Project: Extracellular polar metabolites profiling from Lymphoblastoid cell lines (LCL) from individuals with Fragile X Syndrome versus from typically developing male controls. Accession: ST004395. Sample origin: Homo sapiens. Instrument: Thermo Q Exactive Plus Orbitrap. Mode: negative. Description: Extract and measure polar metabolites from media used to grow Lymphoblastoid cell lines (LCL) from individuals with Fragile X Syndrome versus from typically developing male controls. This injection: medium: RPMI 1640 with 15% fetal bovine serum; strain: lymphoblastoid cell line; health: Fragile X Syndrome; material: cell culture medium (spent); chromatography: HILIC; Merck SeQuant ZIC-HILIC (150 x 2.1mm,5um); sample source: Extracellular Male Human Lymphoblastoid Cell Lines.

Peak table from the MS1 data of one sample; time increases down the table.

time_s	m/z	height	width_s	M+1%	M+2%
387	197.057	5.2e4	6	-	-
387	164.065	4.9e4	19	-	-
387	158.126	4.8e4	19	-	-
389	187.073	6.6e4	33	-	-
389	167.057	6.6e4	76	-	-
389	296.074	4.7e4	14	-	-
389	248.957	4.7e4	17	-	-
390	136.998	7.2e4	55	-	-
392	217.073	8.4e4	14	-	-
392	144.019	5.7e4	40	-	-
392	88.996	5.6e4	19	-	-
392	149.054	5.2e4	9	-	-
392	131.043	4.8e4	22	-	-
392	156.894	4.7e4	32	-	-
392	195.067	4.3e4	17	-	-
393	147.030	1.5e5	13	-	-
393	89.020	1.4e5	9	-	-
393	243.100	1.3e5	10	-	-
393	203.057	1.2e5	16	-	-
393	236.870	1.0e5	56	-	-
393	242.873	8.1e4	66	-	-
393	190.061	7.2e4	22	-	-
393	219.088	6.5e4	20	-	-
393	155.045	5.9e4	10	-	-
393	227.068	5.8e4	7	-	-
393	112.998	5.3e4	40	-	-
393	289.071	5.1e4	10	-	-
393	168.040	4.7e4	27	-	-
393	238.073	4.7e4	4	-	-
394	255.133	9.9e4	9	-	-
394	228.932	6.7e4	41	-	-
396	272.883	2.2e5	53	-	-
396	117.019	1.3e5	6	-	-
396	196.903	1.2e5	68	-	-
396	201.049	6.3e4	10	-	-
396	96.984	5.1e4	7	-	-
396	190.001	4.8e4	13	-	-
396	108.933	4.4e4	7	-	-
396	172.006	4.3e4	7	-	-
396	240.871	1.9e5	69	-	-
397	195.905	4.1e5	69	-	-
397	90.932	2.8e5	91	-	-
397	74.992	1.5e5	59	-	-
397	123.044	6.4e4	45	-	-
397	141.029	4.3e4	22	-	-
397	112.014	4.3e4	6	-	-
399	238.870	1.4e5	69	-	-
399	161.913	1.2e5	58	-	-
399	162.959	1.1e5	46	-	-
399	215.996	6.3e4	13	-	-
399	122.966	4.7e4	26	-	-
399	112.003	4.7e4	13	-	-
399	273.883	4.6e4	52	-	-
400	117.019	1.3e5	6	-	-
400	89.050	6.1e4	10	-	-
400	126.030	5.2e4	35	-	-
400	119.035	5.2e4	19	-	-
400	84.027	4.3e4	11	-	-
400	237.871	1.3e5	65	-	-
402	234.872	1.3e5	45	-	-
402	143.915	1.1e5	58	-	-
402	149.054	6.2e4	9	-	-
402	121.059	4.8e4	9	-	-
403	192.911	1.6e5	69	-	-
403	239.871	9.3e4	42	-	-
403	154.061	6.7e4	29	-	-
403	106.917	4.5e4	13	-	-
405	172.957	2.1e5	34	-	-
405	154.946	8.2e4	32	-	-
405	199.033	5.4e4	9	-	-
405	89.031	4.5e4	6	-	-
406	573.116	1.1e5	14	27	14
406	172.046	6.9e4	13	-	-
406	78.958	4.5e4	26	-	-
406	141.091	4.3e4	11	-	-
407	242.041	1.0e5	20	-	-
408	285.039	9.0e4	10	-	-
409	100.932	4.0e5	17	-	-
409	115.919	3.9e5	26	-	-
409	85.998	1.6e5	62	-	-
409	114.050	1.1e5	9	-	-
409	155.045	5.7e4	27	-	-
410	117.019	1.9e5	10	-	-
410	215.093	9.1e4	23	-	-
410	109.076	7.3e4	33	-	-
410	95.060	6.9e4	11	-	-
410	126.030	6.6e4	9	-	-
410	142.050	6.4e4	20	-	-
410	132.922	6.3e4	26	-	-
410	138.019	6.0e4	42	-	-
410	218.068	5.4e4	17	-	-
410	101.932	5.3e4	9	-	-
410	190.061	4.8e4	6	-	-
410	119.043	4.8e4	6	-	-
410	271.095	4.5e4	23	-	-
410	93.044	4.4e4	10	-	-
412	279.992	8.3e4	9	-	-
412	140.071	5.7e4	26	-	-
412	135.894	5.2e4	23	-	-
412	141.029	4.7e4	11	-	-
412	108.933	4.5e4	9	-	-
412	123.030	4.3e4	11	-	-
412	354.032	7.2e4	9	11	-
412	230.971	4.9e4	13	-	-
413	383.123	4.3e5	10	17	2
413	149.044	4.1e5	14	-	-
413	236.002	2.7e5	11	-	-
413	217.991	2.4e5	11	-	-
413	300.040	2.0e5	23	7	-
413	170.996	1.4e5	20	-	-
413	249.981	1.4e5	10	-	-
413	265.074	1.3e5	9	-	-
413	255.035	1.0e5	11	-	-
413	169.097	9.3e4	79	-	-
413	163.039	8.5e4	16	-	-
413	187.108	8.4e4	13	-	-
413	173.056	8.3e4	14	-	-
413	165.018	6.6e4	34	-	-
413	115.051	6.6e4	26	-	-
413	275.987	6.4e4	10	-	-
413	197.082	5.5e4	11	-	-
413	351.050	5.4e4	13	-	-
413	317.100	5.3e4	11	-	-
413	317.112	4.6e4	13	-	-
413	311.116	2.9e5	7	15	-
415	168.077	4.0e5	13	-	-
415	202.048	3.9e5	19	9	-
415	265.044	2.6e5	10	10	-
415	276.983	2.1e5	10	-	-
415	405.105	9.5e4	13	-	-
415	156.077	8.3e4	11	-	-
415	103.998	6.5e4	75	-	-
415	164.071	6.5e4	27	-	-
415	391.155	5.9e4	11	19	-
415	221.154	4.8e4	34	-	-
415	233.984	4.6e4	11	-	-
415	333.012	6.7e4	11	11	-
415	310.119	6.4e4	10	-	-
415	253.997	6.0e4	14	-	-
415	332.136	4.6e4	9	-	-
415	354.961	4.4e4	13	16	-
416	122.024	6.4e4	86	-	-
416	231.006	6.2e4	4	-	-
416	220.083	6.0e4	7	-	-
416	115.002	5.5e4	47	-	-
416	159.893	5.2e4	23	-	-
417	283.078	1.0e5	30	-	-
417	283.069	7.5e4	12	-	-
417	308.013	5.6e4	19	-	-
418	294.088	5.5e4	9	-	-
419	121.028	2.9e5	130	-	-
419	220.007	2.5e5	14	-	-
419	338.114	7.5e4	7	-	-
419	134.060	6.7e4	19	-	-
419	295.084	2.2e5	8	8	-
420	339.110	2.6e5	7	11	-
420	360.130	6.4e4	10	29	-
420	162.959	5.6e4	13	-	-
422	75.007	2.4e5	40	-	-
422	228.089	2.0e5	6	-	-
422	169.051	1.5e5	22	-	-
422	147.030	1.5e5	17	-	-
422	237.089	1.4e5	6	-	-
422	224.094	1.2e5	3	-	-
422	230.104	1.2e5	6	-	-
422	205.072	1.2e5	34	-	-
422	185.046	1.2e5	12	-	-
422	255.100	1.1e5	6	-	-
422	132.039	1.1e5	20	-	-
422	226.073	1.1e5	3	-	-
422	227.104	1.1e5	3	-	-
422	229.084	1.0e5	3	-	-
422	172.070	1.0e5	10	-	-
422	217.073	9.5e4	13	-	-
422	253.084	8.9e4	4	-	-
422	269.116	8.9e4	3	-	-
422	218.104	8.6e4	6	-	-
422	219.088	7.9e4	4	-	-
422	158.054	7.6e4	17	-	-
422	77.968	7.2e4	89	-	-
422	246.100	7.1e4	4	-	-
422	95.060	6.4e4	13	-	-
422	222.078	6.2e4	4	-	-
422	254.105	6.0e4	4	-	-
422	92.032	5.9e4	9	-	-
422	174.041	5.9e4	7	-	-
422	126.030	5.8e4	7	-	-
422	240.100	5.6e4	6	-	-
422	207.088	4.7e4	10	-	-
423	114.933	3.2e5	81	-	-
423	170.046	8.8e4	13	-	-
423	149.035	6.8e4	13	-	-
423	94.037	5.9e4	32	-	-
423	160.892	5.6e4	19	-	-
423	220.083	5.4e4	6	-	-
423	140.071	4.7e4	12	-	-
425	135.970	1.2e5	83	-	-
425	239.003	5.1e4	10	-	-
426	71.012	4.5e5	7	-	-
426	114.018	1.6e5	24	-	-
